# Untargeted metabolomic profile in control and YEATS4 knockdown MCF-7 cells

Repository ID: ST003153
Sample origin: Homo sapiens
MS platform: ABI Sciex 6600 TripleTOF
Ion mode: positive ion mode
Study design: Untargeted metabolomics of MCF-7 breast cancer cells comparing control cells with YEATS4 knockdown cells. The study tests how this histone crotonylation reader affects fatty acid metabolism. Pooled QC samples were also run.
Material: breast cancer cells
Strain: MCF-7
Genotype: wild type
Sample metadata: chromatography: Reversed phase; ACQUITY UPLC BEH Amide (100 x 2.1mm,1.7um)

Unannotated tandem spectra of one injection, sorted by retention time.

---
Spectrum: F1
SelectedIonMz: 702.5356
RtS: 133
mz_array: [184.079, 549.504, 561.512, 690.536, 702.538]
intensity_array: [999, 49, 108, 43, 519]

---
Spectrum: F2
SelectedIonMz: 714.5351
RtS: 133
mz_array: [184.077, 452.296, 531.457, 561.515, 573.504, 655.458, 702.538, 714.535]
intensity_array: [256, 24, 29, 50, 999, 74, 304, 271]

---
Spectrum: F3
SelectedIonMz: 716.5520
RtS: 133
mz_array: [184.077, 573.507, 575.525, 716.554]
intensity_array: [31, 31, 999, 37]

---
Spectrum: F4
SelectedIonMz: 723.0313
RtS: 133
mz_array: [184.079, 575.525, 657.410, 716.546]
intensity_array: [108, 999, 23, 44]

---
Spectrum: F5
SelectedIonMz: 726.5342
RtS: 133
mz_array: [86.099, 146.984, 184.083, 521.474, 543.463, 667.462, 683.415, 722.567, 726.531]
intensity_array: [28, 21, 9, 15, 48, 177, 5, 5, 999]

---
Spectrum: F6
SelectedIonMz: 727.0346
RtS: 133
mz_array: [86.096, 143.834, 146.127, 146.986, 155.921, 169.158, 172.119, 184.077, 439.247, 521.480, 522.485, 531.473, 543.459, 544.462, 585.490, 641.430, 665.390, 667.462, 668.468, 698.539, 700.495, 724.283]
intensity_array: [135, 27, 27, 480, 27, 27, 27, 54, 54, 135, 108, 54, 504, 180, 54, 54, 54, 999, 716, 54, 54, 54]

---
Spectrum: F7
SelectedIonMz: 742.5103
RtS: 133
mz_array: [86.097, 146.979, 162.961, 184.083, 261.277, 480.307, 521.480, 543.440, 544.472, 559.419, 573.507, 599.546, 601.540, 667.465, 668.457, 683.423, 704.562, 726.542, 727.535, 742.509]
intensity_array: [33, 17, 48, 55, 17, 17, 17, 25, 17, 25, 17, 17, 633, 45, 60, 295, 17, 118, 231, 999]

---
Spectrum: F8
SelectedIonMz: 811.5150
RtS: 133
mz_array: [166.826, 184.075, 185.095, 186.085, 189.857, 238.232, 244.166, 262.062, 339.252, 343.109, 344.375, 349.419, 559.475, 561.811, 601.544, 667.473, 682.394, 683.426, 726.542, 742.509, 808.582, 811.522]
intensity_array: [37, 184, 37, 37, 37, 37, 37, 147, 37, 37, 37, 37, 73, 73, 362, 110, 73, 265, 999, 951, 73, 573]

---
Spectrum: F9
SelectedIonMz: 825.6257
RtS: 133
mz_array: [184.081, 185.087, 207.169, 216.175, 222.199, 230.175, 245.836, 251.251, 253.931, 262.062, 264.851, 286.038, 701.458, 704.577, 721.018, 726.539, 727.543, 740.569, 793.503, 807.599, 811.502, 811.650]
intensity_array: [723, 181, 181, 181, 181, 181, 181, 181, 181, 181, 181, 181, 362, 362, 362, 999, 362, 362, 362, 973, 542, 362]

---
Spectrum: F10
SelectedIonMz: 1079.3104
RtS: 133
mz_array: [87.871, 183.906, 200.144, 235.925, 243.275, 244.843, 247.998, 262.046, 269.289, 344.360, 442.830, 490.226, 490.375, 524.417, 540.891, 559.369, 571.412, 700.517, 726.527, 728.540, 754.536, 825.611]
intensity_array: [500, 250, 250, 250, 250, 250, 250, 250, 250, 250, 250, 250, 250, 500, 500, 500, 500, 749, 749, 500, 500, 999]

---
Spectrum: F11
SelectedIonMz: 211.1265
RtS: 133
mz_array: [42.036, 54.035, 59.059, 81.047, 90.061, 107.063, 110.070, 121.075, 122.075, 123.078, 123.981, 124.092, 127.059, 138.994, 139.104, 140.088, 141.083, 149.086, 159.888, 165.126, 169.079, 170.805]
intensity_array: [52, 26, 26, 999, 26, 78, 52, 26, 439, 104, 26, 26, 52, 26, 461, 26, 26, 78, 26, 130, 78, 26]

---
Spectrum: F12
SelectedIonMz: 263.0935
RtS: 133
mz_array: [58.998, 76.023, 81.048, 86.008, 100.021, 105.008, 115.059, 117.061, 118.065, 130.069, 132.016, 142.066, 143.078, 144.085, 146.032, 148.029, 158.091, 159.095, 167.075, 173.037, 174.044, 176.058]
intensity_array: [53, 27, 40, 751, 94, 27, 27, 66, 179, 169, 999, 27, 109, 53, 40, 53, 166, 40, 53, 40, 880, 111]

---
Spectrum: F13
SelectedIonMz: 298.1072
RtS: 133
mz_array: [61.013, 74.101, 75.028, 86.012, 94.044, 97.034, 130.074, 132.017, 136.066, 145.038, 174.048, 226.883, 238.080]
intensity_array: [72, 24, 36, 24, 24, 48, 24, 48, 999, 24, 36, 24, 24]

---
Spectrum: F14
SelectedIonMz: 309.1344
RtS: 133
mz_array: [44.982, 59.060, 70.061, 71.073, 74.007, 75.023, 87.027, 89.878, 91.056, 100.043, 102.038, 113.081, 113.957, 126.134, 128.053, 136.064, 146.067, 164.057, 170.071, 174.064, 263.132, 298.371]
intensity_array: [60, 120, 60, 60, 60, 60, 60, 60, 181, 120, 60, 60, 60, 120, 563, 181, 120, 120, 120, 999, 120, 120]

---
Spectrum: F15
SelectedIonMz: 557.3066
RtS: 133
mz_array: [129.050, 135.082, 136.082, 155.019, 159.096, 160.813, 173.024, 174.062, 187.151, 195.008, 196.978, 197.145, 201.172, 219.782, 238.256, 241.128, 247.078, 268.740, 269.229, 274.838, 277.857, 385.291]
intensity_array: [121, 243, 243, 243, 121, 121, 243, 243, 121, 121, 121, 121, 121, 121, 121, 243, 121, 121, 243, 121, 121, 999]

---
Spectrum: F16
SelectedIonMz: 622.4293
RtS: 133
mz_array: [44.918, 51.055, 67.028, 81.071, 86.098, 89.010, 98.031, 123.933, 125.002, 147.889, 184.079, 189.113, 236.152, 262.087, 291.289, 293.240, 306.205, 335.980, 340.133, 373.360, 384.092, 622.428]
intensity_array: [23, 23, 23, 23, 23, 23, 23, 23, 23, 46, 999, 46, 23, 23, 23, 23, 23, 23, 23, 23, 23, 582]

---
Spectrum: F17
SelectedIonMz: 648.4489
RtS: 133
mz_array: [86.099, 184.078, 412.228, 622.421, 648.451]
intensity_array: [23, 999, 23, 58, 294]

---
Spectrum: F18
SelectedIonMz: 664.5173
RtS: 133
mz_array: [86.098, 104.108, 184.079, 185.078, 287.919, 523.482, 552.372, 608.420, 648.434, 664.518]
intensity_array: [25, 25, 999, 25, 25, 50, 25, 50, 74, 341]

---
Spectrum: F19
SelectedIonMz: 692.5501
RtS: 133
mz_array: [184.079, 549.509, 551.514, 692.551]
intensity_array: [999, 61, 21, 492]

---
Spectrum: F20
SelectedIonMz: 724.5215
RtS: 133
mz_array: [42.935, 71.075, 125.002, 133.090, 164.014, 184.079, 185.078, 186.089, 450.321, 467.131, 476.328, 541.447, 550.501, 551.520, 583.486, 639.283, 665.435, 681.464, 692.555, 705.836, 724.526]
intensity_array: [23, 23, 35, 23, 23, 694, 23, 35, 23, 23, 35, 23, 23, 65, 23, 23, 47, 23, 999, 23, 297]

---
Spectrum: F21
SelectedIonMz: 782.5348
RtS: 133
mz_array: [57.034, 86.100, 125.000, 184.079, 185.084, 262.057, 591.358, 599.534, 623.540, 700.537, 723.516, 724.541, 725.029]
intensity_array: [30, 30, 30, 999, 30, 180, 30, 30, 30, 30, 98, 74, 30]

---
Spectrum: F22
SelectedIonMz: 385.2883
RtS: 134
mz_array: [44.035, 79.057, 81.071, 84.082, 95.088, 136.070, 235.891, 240.051, 240.221, 241.820, 242.220, 244.197, 245.057, 253.197, 258.823, 292.143, 293.184, 295.190, 301.118, 305.892, 324.334, 350.964]
intensity_array: [500, 500, 500, 500, 999, 500, 428, 428, 428, 428, 428, 428, 428, 500, 500, 500, 500, 500, 500, 500, 500, 500]

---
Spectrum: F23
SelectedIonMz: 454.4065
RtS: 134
mz_array: [49.905, 60.081, 69.066, 74.964, 83.023, 85.029, 88.013, 111.099, 120.083, 131.097, 144.111, 159.105, 187.917, 204.896, 211.944, 213.090, 231.117, 246.233, 256.140, 269.183, 395.330, 454.404]
intensity_array: [74, 74, 74, 147, 147, 418, 74, 74, 74, 74, 147, 74, 74, 74, 74, 74, 74, 74, 74, 74, 221, 999]

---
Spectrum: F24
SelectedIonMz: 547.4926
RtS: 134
mz_array: [50.916, 57.051, 67.055, 69.070, 69.929, 71.087, 79.057, 81.076, 83.085, 85.033, 93.068, 95.084, 97.103, 109.110, 111.127, 121.105, 135.121, 149.141, 219.220, 237.231, 454.407, 547.488]
intensity_array: [41, 41, 83, 83, 41, 41, 41, 83, 124, 41, 41, 83, 83, 41, 83, 124, 83, 83, 83, 207, 165, 999]

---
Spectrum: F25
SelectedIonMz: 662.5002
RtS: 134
mz_array: [44.053, 71.080, 81.071, 95.096, 123.120, 123.908, 125.003, 141.998, 177.156, 184.081, 208.156, 219.199, 237.227, 241.739, 253.752, 406.989, 521.471, 522.473, 536.833, 547.498, 644.439, 662.502]
intensity_array: [23, 23, 46, 46, 46, 23, 23, 23, 23, 506, 23, 23, 68, 23, 46, 46, 999, 46, 46, 148, 46, 163]

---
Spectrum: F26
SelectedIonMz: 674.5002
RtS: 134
mz_array: [57.992, 68.068, 81.074, 85.930, 86.098, 116.902, 125.010, 130.943, 133.087, 153.873, 184.079, 185.078, 189.813, 202.853, 203.865, 210.009, 223.195, 224.110, 521.468, 533.481, 662.487, 674.496]
intensity_array: [22, 22, 22, 22, 43, 22, 22, 22, 22, 22, 999, 22, 22, 22, 22, 22, 22, 22, 161, 145, 65, 352]

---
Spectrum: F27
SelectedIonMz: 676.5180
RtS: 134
mz_array: [184.079, 676.523]
intensity_array: [999, 359]

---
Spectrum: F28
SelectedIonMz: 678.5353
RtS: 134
mz_array: [184.079, 678.535]
intensity_array: [999, 408]

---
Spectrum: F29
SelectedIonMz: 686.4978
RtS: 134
mz_array: [184.083, 545.477, 678.535]
intensity_array: [726, 25, 999]

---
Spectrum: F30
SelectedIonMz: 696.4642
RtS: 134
mz_array: [133.090, 184.083, 547.498, 679.458, 696.470]
intensity_array: [44, 35, 999, 21, 64]

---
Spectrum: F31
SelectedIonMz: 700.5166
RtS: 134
mz_array: [86.098, 146.986, 184.079, 450.321, 495.453, 517.442, 641.445, 696.447, 700.518]
intensity_array: [19, 57, 19, 11, 31, 100, 295, 8, 999]

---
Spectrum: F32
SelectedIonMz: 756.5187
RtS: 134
mz_array: [86.099, 146.988, 184.079, 253.088, 262.060, 298.204, 495.469, 517.455, 559.503, 573.501, 615.530, 641.438, 693.476, 697.471, 698.500, 700.518]
intensity_array: [49, 61, 777, 24, 187, 24, 37, 61, 24, 24, 37, 294, 24, 61, 24, 999]

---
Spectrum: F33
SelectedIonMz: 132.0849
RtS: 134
mz_array: [41.040, 42.035, 43.057, 44.052, 45.035, 46.007, 46.984, 51.022, 53.037, 53.913, 57.064, 62.932, 69.073, 70.028, 77.048, 86.100, 90.049, 101.010, 104.055, 115.064, 116.065, 117.065]
intensity_array: [666, 285, 333, 666, 285, 333, 285, 285, 333, 285, 333, 666, 999, 333, 333, 999, 333, 333, 666, 666, 333, 333]

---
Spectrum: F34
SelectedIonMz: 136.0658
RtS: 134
mz_array: [65.015, 67.030, 82.044, 91.056, 92.025, 94.041, 109.014, 119.038, 136.067]
intensity_array: [49, 139, 25, 25, 248, 117, 68, 999, 409]

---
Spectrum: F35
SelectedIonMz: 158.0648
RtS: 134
mz_array: [42.039, 44.050, 46.033, 53.044, 55.031, 57.073, 59.039, 65.017, 71.946, 77.039, 81.030, 82.038, 92.028, 94.042, 98.978, 103.057, 119.038, 128.053, 130.068, 131.075, 136.062, 143.077]
intensity_array: [26, 26, 26, 26, 26, 26, 26, 26, 26, 132, 26, 26, 79, 26, 79, 323, 166, 79, 999, 53, 79, 53]

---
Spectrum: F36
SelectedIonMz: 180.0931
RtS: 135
mz_array: [41.041, 45.033, 46.065, 48.915, 55.018, 56.966, 57.072, 58.027, 60.997, 71.062, 81.961, 95.040, 96.022, 97.993, 99.034, 107.054, 110.035, 130.072, 135.038, 137.087, 138.043, 180.093]
intensity_array: [118, 999, 59, 59, 59, 118, 118, 59, 59, 118, 118, 118, 118, 727, 118, 177, 424, 118, 236, 118, 118, 668]

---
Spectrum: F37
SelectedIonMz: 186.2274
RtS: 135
mz_array: [41.041, 43.054, 46.065, 56.050, 56.963, 57.071, 71.089, 72.083, 73.968, 74.098, 79.054, 80.051, 82.062, 96.045, 97.993, 106.064, 106.914, 112.068, 130.164, 141.046, 168.048, 186.225]
intensity_array: [302, 571, 75, 75, 75, 999, 302, 151, 75, 749, 75, 75, 75, 75, 75, 75, 75, 75, 75, 75, 75, 447]

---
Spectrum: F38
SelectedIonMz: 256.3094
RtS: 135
mz_array: [42.983, 44.052, 54.961, 57.070, 58.067, 60.084, 65.026, 70.070, 71.093, 79.057, 86.102, 86.895, 89.058, 99.043, 133.103, 136.061, 139.145, 148.974, 150.050, 154.060, 158.139, 256.313]
intensity_array: [123, 123, 123, 245, 123, 614, 123, 123, 123, 245, 245, 123, 123, 123, 245, 123, 123, 123, 123, 123, 123, 999]

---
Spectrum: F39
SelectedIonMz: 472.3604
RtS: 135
mz_array: [60.092, 69.930, 72.069, 85.030, 92.990, 95.089, 105.078, 119.093, 121.111, 130.933, 132.026, 135.941, 145.109, 163.076, 169.787, 175.019, 179.142, 180.074, 192.206, 229.081, 256.306, 472.361]
intensity_array: [161, 80, 80, 402, 80, 161, 80, 161, 80, 80, 80, 161, 80, 80, 80, 80, 80, 80, 80, 80, 241, 999]

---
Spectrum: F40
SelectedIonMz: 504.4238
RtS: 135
mz_array: [43.973, 60.081, 79.914, 81.069, 85.029, 95.091, 121.117, 121.909, 123.116, 131.848, 136.061, 144.111, 147.122, 149.807, 170.057, 173.140, 177.180, 193.135, 222.268, 276.012, 472.355, 504.421]
intensity_array: [35, 35, 35, 35, 105, 35, 35, 35, 35, 35, 35, 70, 70, 35, 35, 35, 70, 35, 35, 35, 105, 999]

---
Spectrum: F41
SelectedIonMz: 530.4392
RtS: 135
mz_array: [59.933, 60.083, 81.073, 85.032, 91.056, 95.084, 99.863, 129.119, 131.095, 133.103, 135.116, 136.066, 147.122, 147.843, 149.136, 159.119, 184.076, 252.114, 277.155, 341.308, 504.418, 530.444]
intensity_array: [41, 81, 122, 122, 41, 41, 41, 41, 41, 81, 41, 81, 81, 41, 81, 41, 41, 81, 81, 122, 163, 999]

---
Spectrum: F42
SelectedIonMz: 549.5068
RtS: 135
mz_array: [44.979, 69.075, 71.089, 72.977, 81.069, 83.086, 95.085, 97.107, 109.099, 113.136, 135.118, 138.853, 163.151, 184.081, 210.996, 211.108, 223.181, 237.082, 359.935, 457.230, 530.451, 549.506]
intensity_array: [84, 84, 168, 84, 168, 168, 84, 84, 168, 168, 84, 84, 168, 84, 84, 84, 84, 84, 168, 168, 252, 999]

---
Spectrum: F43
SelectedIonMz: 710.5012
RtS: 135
mz_array: [50.066, 59.074, 71.070, 120.978, 164.018, 184.078, 184.211, 185.078, 279.863, 303.119, 337.290, 372.858, 375.446, 388.143, 450.312, 527.348, 547.498, 549.285, 549.509, 569.473, 667.463, 710.504]
intensity_array: [29, 59, 29, 29, 312, 117, 29, 59, 29, 29, 29, 29, 29, 29, 88, 59, 88, 59, 178, 268, 182, 999]

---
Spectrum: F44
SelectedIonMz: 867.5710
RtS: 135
mz_array: [92.004, 157.189, 164.010, 166.119, 184.039, 185.987, 244.995, 250.957, 255.160, 272.843, 382.735, 385.216, 438.103, 438.306, 450.315, 467.395, 569.490, 667.449, 710.500, 766.595, 782.616, 867.559]
intensity_array: [84, 84, 84, 84, 84, 84, 84, 84, 84, 84, 84, 84, 84, 84, 84, 84, 168, 336, 999, 168, 252, 513]

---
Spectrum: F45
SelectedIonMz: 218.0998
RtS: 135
mz_array: [66.035, 84.046, 85.030, 90.057, 91.056, 118.069, 128.053, 129.057, 130.069, 145.081, 146.072, 147.059, 157.086, 173.081]
intensity_array: [30, 30, 45, 30, 45, 92, 45, 30, 45, 999, 30, 174, 45, 45]

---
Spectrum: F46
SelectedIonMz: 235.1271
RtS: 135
mz_array: [43.019, 51.970, 57.072, 66.038, 68.051, 70.067, 78.986, 81.047, 82.056, 83.051, 84.950, 101.063, 110.073, 112.050, 136.064, 145.081, 147.058, 157.084, 162.112, 176.086, 207.141, 235.125]
intensity_array: [72, 36, 72, 36, 36, 307, 36, 36, 144, 36, 36, 72, 999, 72, 72, 144, 72, 72, 108, 72, 72, 407]

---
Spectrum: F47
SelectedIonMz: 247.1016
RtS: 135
mz_array: [56.051, 69.047, 73.033, 84.081, 85.015, 98.985, 100.970, 110.079, 114.095, 118.069, 119.038, 130.063, 133.056, 135.027, 136.067, 138.906, 139.114, 139.915, 143.088, 146.062, 148.070, 176.061]
intensity_array: [56, 56, 56, 56, 56, 112, 56, 56, 112, 56, 56, 56, 56, 56, 999, 112, 56, 112, 56, 112, 56, 112]

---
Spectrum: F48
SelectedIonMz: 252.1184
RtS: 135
mz_array: [45.034, 71.051, 73.029, 99.049, 117.059, 119.038, 136.066]
intensity_array: [23, 21, 41, 31, 41, 20, 999]

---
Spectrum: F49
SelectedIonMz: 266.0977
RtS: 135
mz_array: [57.031, 59.048, 62.038, 69.038, 73.030, 76.023, 78.991, 82.912, 84.044, 88.002, 91.028, 98.063, 99.048, 100.087, 101.059, 103.043, 104.897, 105.075, 115.058, 119.038, 131.034, 136.066]
intensity_array: [27, 55, 27, 27, 55, 55, 27, 27, 27, 27, 27, 27, 55, 27, 27, 27, 27, 27, 27, 109, 55, 999]

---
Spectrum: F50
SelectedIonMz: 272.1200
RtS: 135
mz_array: [43.020, 55.045, 57.067, 71.051, 75.030, 77.024, 79.059, 81.040, 93.073, 95.049, 104.923, 107.095, 109.093, 113.043, 124.042, 125.046, 128.048, 132.021, 133.102, 135.043, 136.062, 140.846]
intensity_array: [400, 200, 200, 400, 999, 200, 200, 200, 200, 200, 200, 200, 200, 200, 200, 599, 200, 400, 200, 200, 599, 200]

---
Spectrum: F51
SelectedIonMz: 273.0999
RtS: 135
mz_array: [48.904, 57.071, 58.077, 70.002, 75.028, 76.029, 83.036, 89.042, 90.884, 91.056, 93.070, 95.033, 97.045, 103.055, 105.083, 112.024, 117.076, 120.084, 129.851, 133.100, 136.870, 138.091]
intensity_array: [27, 53, 27, 27, 80, 27, 27, 27, 27, 27, 27, 27, 27, 80, 27, 27, 27, 999, 27, 27, 27, 27]

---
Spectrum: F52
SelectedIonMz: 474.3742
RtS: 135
mz_array: [60.928, 64.071, 69.073, 81.055, 82.053, 85.032, 89.061, 91.050, 92.031, 93.072, 101.944, 109.074, 120.087, 144.105, 147.826, 150.014, 162.916, 166.094, 198.870, 199.229, 199.806, 361.139]
intensity_array: [333, 333, 333, 333, 333, 999, 333, 333, 333, 999, 333, 333, 666, 333, 333, 333, 333, 333, 333, 333, 333, 666]

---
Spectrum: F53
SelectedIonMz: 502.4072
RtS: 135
mz_array: [55.058, 60.080, 67.055, 81.071, 85.033, 93.077, 95.089, 107.087, 109.107, 119.087, 121.105, 133.100, 135.116, 136.064, 143.090, 144.107, 151.059, 161.138, 243.855, 330.289, 474.370, 502.403]
intensity_array: [41, 62, 41, 62, 118, 41, 82, 41, 41, 82, 41, 41, 41, 41, 21, 21, 41, 41, 41, 62, 62, 999]

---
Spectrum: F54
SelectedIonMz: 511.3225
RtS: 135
mz_array: [55.054, 57.034, 60.081, 61.088, 71.067, 73.930, 97.066, 98.989, 99.118, 103.946, 109.099, 115.965, 121.101, 124.087, 137.138, 144.105, 155.017, 158.066, 173.033, 184.039, 339.301, 502.409]
intensity_array: [31, 31, 31, 62, 31, 31, 31, 31, 62, 31, 31, 31, 31, 31, 31, 31, 62, 31, 31, 62, 999, 215]

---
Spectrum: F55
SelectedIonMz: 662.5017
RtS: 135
mz_array: [184.081, 339.309, 511.478, 521.478]
intensity_array: [65, 32, 25, 999]

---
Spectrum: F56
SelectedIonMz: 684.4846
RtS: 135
mz_array: [73.051, 164.010, 184.087, 221.092, 233.102, 253.253, 279.166, 281.066, 285.254, 287.876, 290.857, 295.120, 306.205, 341.030, 355.091, 429.104, 489.052, 521.484, 543.454, 641.460, 662.473, 684.486]
intensity_array: [56, 112, 56, 140, 28, 28, 28, 84, 28, 28, 28, 28, 28, 56, 112, 297, 56, 999, 84, 84, 56, 311]

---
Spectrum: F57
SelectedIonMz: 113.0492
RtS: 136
mz_array: [41.002, 42.038, 43.030, 47.951, 50.072, 51.031, 51.933, 52.938, 54.036, 56.053, 68.051, 69.017, 70.067, 70.981, 81.060, 82.039, 83.060, 85.056, 92.082, 95.062, 96.029, 113.051]
intensity_array: [59, 69, 999, 59, 59, 59, 59, 59, 59, 59, 206, 69, 138, 69, 69, 138, 69, 69, 69, 206, 138, 138]

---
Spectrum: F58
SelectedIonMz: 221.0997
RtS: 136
mz_array: [43.030, 50.967, 59.049, 85.020, 94.068, 99.070, 101.062, 107.049, 116.041, 120.080, 124.022, 130.068, 131.880, 132.051, 133.080, 135.053, 137.033, 146.064, 148.061, 157.075, 158.064, 175.093]
intensity_array: [89, 89, 89, 89, 89, 178, 89, 356, 89, 178, 89, 539, 89, 267, 89, 89, 89, 89, 89, 444, 999, 356]

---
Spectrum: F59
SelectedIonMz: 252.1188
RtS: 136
mz_array: [99.045, 117.059, 136.065]
intensity_array: [32, 27, 999]

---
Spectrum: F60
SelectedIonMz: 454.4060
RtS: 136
mz_array: [60.085, 71.086, 85.029, 111.050, 112.994, 117.057, 119.039, 135.121, 136.065, 141.130, 144.104, 158.059, 173.092, 196.077, 198.131, 202.123, 207.840, 208.077, 297.229, 339.273, 395.325, 454.404]
intensity_array: [150, 75, 614, 38, 38, 38, 113, 38, 999, 38, 38, 38, 38, 38, 38, 38, 38, 38, 75, 113, 113, 700]
